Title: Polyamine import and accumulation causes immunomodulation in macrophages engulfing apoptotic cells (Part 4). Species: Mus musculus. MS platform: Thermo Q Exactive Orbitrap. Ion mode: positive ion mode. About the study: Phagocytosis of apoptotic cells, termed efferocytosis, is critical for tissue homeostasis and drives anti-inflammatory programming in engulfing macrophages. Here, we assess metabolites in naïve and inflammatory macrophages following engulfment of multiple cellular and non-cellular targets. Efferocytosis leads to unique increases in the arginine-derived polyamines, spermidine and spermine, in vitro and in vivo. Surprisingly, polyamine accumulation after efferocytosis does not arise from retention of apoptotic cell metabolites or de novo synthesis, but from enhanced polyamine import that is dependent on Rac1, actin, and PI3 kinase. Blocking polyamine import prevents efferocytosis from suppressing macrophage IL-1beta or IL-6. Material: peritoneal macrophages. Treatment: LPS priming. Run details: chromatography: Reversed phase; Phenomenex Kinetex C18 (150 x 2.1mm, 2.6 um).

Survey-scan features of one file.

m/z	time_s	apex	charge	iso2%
869.821	37	5.6e5	-	-
117.139	37	4.7e5	-	-
268.961	37	4.5e5	-	-
707.839	37	4.2e5	-	-
741.832	37	3.7e5	-	-
775.826	37	3.5e5	-	-
154.047	37	3.3e5	-	-
173.078	37	2.2e5	-	-
147.003	37	1.8e5	-	-
70.541	37	1.3e6	-	-
854.810	37	1.2e6	-	-
78.095	37	1.1e6	-	-
180.063	37	1.1e6	-	-
873.332	37	1.0e6	-	-
601.382	37	9.8e5	-	-
140.068	37	4.9e5	-	-
167.042	37	4.9e5	-	-
140.032	37	3.5e5	-	-
673.846	37	2.9e5	-	-
161.018	37	2.9e5	-	-
540.883	37	2.7e5	-	-
129.052	37	2.7e5	-	-
181.083	37	2.6e5	-	-
70.540	37	1.8e5	-	-
901.809	37	9.2e5	-	-
160.968	37	6.0e5	-	-
65.020	37	5.7e5	-	-
380.896	37	4.9e5	-	-
312.909	37	4.6e5	-	-
394.873	37	3.8e5	-	-
182.079	37	3.7e5	-	-
138.052	37	3.7e5	-	-
193.131	37	3.5e5	-	-
199.990	37	3.4e5	-	-
194.078	37	3.1e5	-	-
153.063	37	3.1e5	-	-
125.032	37	2.9e5	-	-
152.068	37	2.6e5	-	-
201.088	37	2.6e5	-	-
278.922	38	1.2e6	-	-
258.899	38	7.8e5	-	-
122.925	38	6.4e5	-	-
115.037	38	6.1e5	-	-
562.825	38	6.0e5	-	-
316.878	38	5.4e5	-	-
248.891	38	5.2e5	-	-
108.949	38	3.9e5	-	-
166.047	38	3.7e5	-	-
78.032	38	3.5e5	-	-
106.038	38	3.3e5	-	-
195.099	38	2.4e5	-	-
370.867	38	1.1e6	-	-
433.112	38	5.3e5	-	-
79.990	38	3.7e5	-	-
121.974	38	1.2e6	-	-
244.870	38	1.1e6	-	-
157.170	38	7.8e5	-	-
302.828	38	6.1e5	-	-
246.867	38	4.6e5	-	-
114.893	38	4.4e5	-	-
167.068	38	2.5e5	-	-
135.003	39	8.0e5	-	-
268.893	39	7.5e5	-	-
438.728	39	6.3e5	-	-
454.748	39	4.5e5	-	-
123.971	39	4.2e5	-	-
304.825	39	4.0e5	-	-
512.707	39	3.8e5	-	-
212.839	39	1.2e6	-	-
376.731	39	1.2e6	-	-
260.814	39	1.2e6	-	-
142.901	39	1.1e6	-	-
214.836	39	1.1e6	-	-
330.752	39	1.0e6	-	-
490.651	39	9.1e5	-	-
388.711	39	8.9e5	-	-
390.708	39	8.1e5	-	-
552.798	39	7.6e5	-	-
428.698	39	7.5e5	-	-
554.796	39	7.4e5	-	-
488.653	39	7.4e5	-	-
386.713	39	6.5e5	-	-
204.922	39	6.3e5	-	-
154.880	39	6.1e5	-	-
328.755	39	5.5e5	-	-
169.986	39	5.0e5	-	-
148.004	39	4.8e5	-	-
156.877	39	4.8e5	-	-
159.969	39	3.4e5	-	-
365.104	39	2.9e5	-	-
438.927	39	1.1e6	-	-
148.060	39	1.1e6	-	-
434.689	39	9.0e5	-	-
556.841	39	8.0e5	-	-
440.924	39	6.9e5	-	-
458.716	39	6.4e5	-	-
498.883	39	6.4e5	-	-
496.886	39	6.3e5	-	-
258.109	39	6.1e5	-	-
554.844	39	5.5e5	-	-
492.648	39	5.4e5	-	-
448.666	39	4.4e5	-	-
338.984	39	3.7e5	-	-
558.838	39	3.5e5	-	-
472.693	39	3.2e5	-	-
398.760	40	1.2e6	-	-
456.719	40	1.0e6	-	-
396.763	40	1.0e6	-	-
434.737	40	9.4e5	-	-
432.740	40	6.0e5	-	-
436.734	40	5.8e5	-	-
442.969	40	4.6e5	-	-
516.674	40	3.7e5	-	-
414.734	40	3.7e5	-	-
288.859	40	3.4e5	-	-
392.752	40	2.9e5	-	-
572.636	40	2.7e5	-	-
450.711	40	2.6e5	-	-
558.886	40	2.5e5	-	-
396.943	40	2.4e5	-	-
145.049	40	2.1e5	-	-
127.039	40	2.1e5	-	-
518.672	40	1.9e5	-	-
560.883	40	1.8e5	-	-
390.755	40	1.8e5	-	-
300.815	40	1.2e5	-	-
454.721	40	6.4e5	-	-
460.713	40	2.2e5	-	-
492.695	40	1.9e5	-	-
530.652	40	1.8e5	-	-
130.050	40	1.0e6	-	-
129.052	40	9.3e5	-	-
124.087	40	9.0e5	-	-
86.097	40	8.7e5	-	-
134.117	40	8.3e5	-	-
137.046	40	6.8e5	-	-
208.133	40	6.8e5	-	-
268.103	40	5.6e5	-	-
189.073	40	3.8e5	-	-
157.097	40	2.7e5	-	-
136.062	40	2.6e5	-	-
199.180	40	2.5e5	-	-
158.154	40	2.4e5	-	-
123.044	40	2.2e5	-	-
166.097	40	2.2e5	-	-
79.022	40	2.0e5	-	-
358.773	40	1.8e5	-	-
534.693	40	1.4e5	-	-
173.078	41	7.1e5	-	-
89.071	41	4.8e5	-	-
148.043	41	3.8e5	-	-
150.128	41	3.6e5	-	-
578.675	41	2.5e5	-	-
480.745	41	2.4e5	-	-
80.050	41	2.1e5	-	-
151.096	41	2.1e5	-	-
94.066	41	2.1e5	-	-
464.802	41	2.1e5	-	-
540.700	41	1.3e5	-	-
238.862	41	1.2e6	-	-
378.823	41	1.2e6	-	-
400.805	41	1.1e6	-	-
374.781	41	8.3e5	-	-
378.775	41	6.1e5	-	-
460.760	41	5.9e5	-	-
518.719	41	5.9e5	-	-
496.737	41	5.6e5	-	-
276.836	41	5.4e5	-	-
284.840	41	5.3e5	-	-
494.740	41	4.8e5	-	-
354.779	41	4.8e5	-	-
516.722	41	4.6e5	-	-
158.964	41	4.5e5	-	-
240.859	41	4.4e5	-	-
356.776	41	4.4e5	-	-
306.869	41	3.6e5	-	-
576.678	41	3.6e5	-	-
334.794	41	3.6e5	-	-
166.934	41	3.5e5	-	-
440.775	41	3.2e5	-	-
498.734	41	3.1e5	-	-
182.902	41	3.0e5	-	-
216.880	41	3.0e5	-	-
113.060	41	2.9e5	-	-
360.817	41	2.5e5	-	-
482.742	41	2.5e5	-	-
512.681	41	2.4e5	-	-
416.779	41	2.4e5	-	-
364.828	41	2.4e5	-	-
470.696	41	2.4e5	-	-
638.678	41	2.1e5	-	-
160.920	41	1.8e5	-	-
494.692	41	1.8e5	-	-
418.776	41	1.7e5	-	-
452.708	41	1.6e5	-	-
336.791	41	1.4e5	-	-
394.750	41	1.4e5	-	-
618.740	41	1.3e5	-	-
542.745	41	1.3e5	-	-
181.930	41	1.2e5	-	-
217.104	41	1.2e6	-	-
120.966	41	1.0e6	-	-
436.781	41	1.0e6	-	-
438.778	41	9.1e5	-	-
296.820	41	8.1e5	-	-
202.903	41	7.9e5	-	-
402.802	41	6.9e5	-	-
342.799	41	5.9e5	-	-
298.817	41	5.8e5	-	-
458.763	41	5.5e5	-	-
358.820	41	5.3e5	-	-
144.952	41	4.6e5	-	-
300.862	41	4.3e5	-	-
500.778	41	4.1e5	-	-
210.935	41	3.6e5	-	-
520.716	41	3.0e5	-	-
261.130	41	2.9e5	-	-
556.740	41	2.8e5	-	-
558.737	41	2.7e5	-	-
264.910	41	2.7e5	-	-
574.680	41	2.2e5	-	-
324.734	41	2.2e5	-	-
522.761	41	2.2e5	-	-
422.786	41	2.0e5	-	-
186.118	41	1.7e5	-	-
582.763	41	1.7e5	-	-
550.654	41	1.7e5	-	-
634.636	41	1.6e5	-	-
264.778	41	1.5e5	-	-
157.085	41	1.3e5	-	-
642.719	41	1.3e5	-	-
328.775	41	1.1e5	-	-
344.843	42	1.1e6	-	-
86.061	42	1.1e6	-	-
502.823	42	8.2e5	-	-
440.823	42	7.5e5	-	-
116.995	42	7.1e5	-	-
336.838	42	6.8e5	-	-
380.820	42	6.7e5	-	-
498.782	42	5.8e5	-	-
100.989	42	5.1e5	-	-
244.896	42	4.8e5	-	-
128.143	42	4.6e5	-	-
578.722	42	3.5e5	-	-
520.763	42	3.3e5	-	-
580.719	42	2.8e5	-	-
524.805	42	2.6e5	-	-
206.820	42	2.3e5	-	-
89.060	42	2.2e5	-	-
394.797	42	2.2e5	-	-
290.802	42	2.1e5	-	-
266.775	42	2.0e5	-	-
196.877	42	1.9e5	-	-
330.893	42	1.7e5	-	-
326.731	42	1.6e5	-	-
456.797	42	1.6e5	-	-
636.681	42	1.6e5	-	-
396.794	42	1.6e5	-	-
348.760	42	1.6e5	-	-
518.798	42	1.6e5	-	-
350.757	42	1.5e5	-	-
532.695	42	1.4e5	-	-
109.076	42	1.4e5	-	-
129.091	42	1.3e5	-	-
136.112	42	1.3e5	-	-
85.065	42	1.1e5	-	-
462.805	42	5.6e5	-	-
442.820	42	2.4e5	-	-
622.782	42	2.3e5	-	-
266.877	42	1.5e5	-	-
478.779	42	1.3e5	-	-
166.086	42	1.2e5	-	-
560.782	42	3.7e5	-	-
208.817	42	2.2e5	-	-
101.060	42	2.0e5	-	-
189.888	42	1.7e5	-	-
205.956	42	1.3e5	-	-
172.152	42	1.3e5	-	-
138.066	42	1.2e5	-	-
403.028	42	1.1e5	-	-
398.839	43	4.3e5	-	-
268.820	43	4.0e5	-	-
420.820	43	2.0e5	-	-
292.799	43	1.5e5	-	-
326.778	43	1.2e5	-	-
245.944	43	1.1e5	-	-
75.058	43	1.0e5	-	-
280.878	43	8.9e4	-	-
360.883	43	1.3e6	-	-
480.841	43	6.7e5	-	-
284.163	43	3.7e5	-	-
270.817	43	2.9e5	-	-
600.800	43	2.7e5	-	-
352.802	43	2.6e5	-	-
253.885	43	2.4e5	-	-
240.109	43	1.6e5	-	-
371.847	43	1.1e5	-	-
175.913	43	9.7e4	-	-
277.061	43	9.7e4	-	-
127.050	43	9.2e4	-	-
458.859	44	4.3e5	-	-
330.820	44	3.5e5	-	-
420.987	44	3.3e5	-	-
292.915	44	2.0e5	-	-
256.898	44	1.9e5	-	-
98.990	44	1.7e5	-	-
578.818	44	1.7e5	-	-
167.042	44	1.5e5	-	-
540.946	44	1.4e5	-	-
96.045	44	1.3e5	-	-
332.817	44	1.2e5	-	-
136.021	44	1.1e5	-	-
214.942	44	1.0e5	-	-
251.888	44	7.1e5	-	-
392.820	44	2.9e5	-	-
173.916	44	1.2e5	-	-
512.779	44	1.2e5	-	-
348.069	44	1.1e5	-	-
171.138	44	9.8e4	-	-
164.093	44	7.7e4	-	-
338.901	44	9.9e5	-	-
258.109	44	4.6e5	-	-
436.877	44	2.6e5	-	-
272.861	44	1.7e5	-	-
187.126	44	1.4e5	-	-
166.072	44	1.1e5	-	-
121.053	44	7.5e4	-	-
148.097	44	6.7e4	-	-
308.090	45	1.1e6	-	-
268.103	45	8.1e5	-	-
313.888	45	7.3e5	-	-
370.838	45	4.2e5	-	-
411.865	45	3.4e5	-	-
84.058	45	2.8e5	-	-
218.942	45	2.2e5	-	-
330.072	45	1.9e5	-	-
468.815	45	1.7e5	-	-
490.797	45	1.6e5	-	-
97.040	45	1.5e5	-	-
354.914	45	1.3e5	-	-
140.016	45	8.8e4	-	-
141.102	45	7.3e4	-	-
109.065	45	6.5e4	-	-
467.807	45	5.9e4	-	-
198.097	45	9.8e5	-	-
139.050	45	8.9e5	-	-
137.046	45	7.3e5	-	-
121.040	45	5.3e5	-	-
196.961	45	4.7e5	-	-
118.050	45	2.9e5	-	-
112.076	45	2.9e5	-	-
315.079	45	2.9e5	-	-
144.077	45	2.4e5	-	-
414.176	45	1.3e5	-	-
142.015	45	1.2e5	-	-
227.200	45	9.9e4	-	-
279.047	45	8.5e4	-	-
452.842	45	8.4e4	-	-
283.262	45	7.8e4	-	-
195.138	45	7.4e4	-	-
209.153	45	6.5e4	-	-
212.043	45	6.3e4	-	-
154.086	45	5.9e4	-	-
233.959	45	5.6e4	-	-
144.982	45	1.3e6	-	-
132.066	45	7.1e5	-	-
143.081	45	5.6e5	-	-
146.980	45	5.0e5	-	-
124.051	45	4.7e5	-	-
160.097	45	4.2e5	-	-
389.883	45	4.0e5	-	-
146.081	45	3.0e5	-	-
98.061	45	2.9e5	-	-
127.075	45	2.5e5	-	-
297.916	45	2.3e5	-	-
180.086	45	2.3e5	-	-
446.833	45	2.3e5	-	-
148.042	45	2.0e5	-	-
157.086	45	1.9e5	-	-
75.045	45	1.9e5	-	-
146.027	45	1.6e5	-	-
354.866	45	1.3e5	-	-
126.091	45	1.3e5	-	-
126.055	45	1.2e5	-	-
111.067	45	1.2e5	-	-
155.081	45	1.2e5	-	-
226.128	45	1.0e5	-	-
316.993	45	1.0e5	-	-
119.090	45	1.0e5	-	-
293.944	45	9.5e4	-	-
414.970	45	9.4e4	-	-
203.139	45	9.2e4	-	-
126.077	45	8.7e4	-	-
430.943	45	7.0e4	-	-
172.133	45	6.6e4	-	-
154.097	45	6.5e4	-	-
150.091	45	6.3e4	-	-
159.076	45	5.9e4	-	-
125.082	46	1.1e6	1	-
171.149	46	1.1e6	-	-
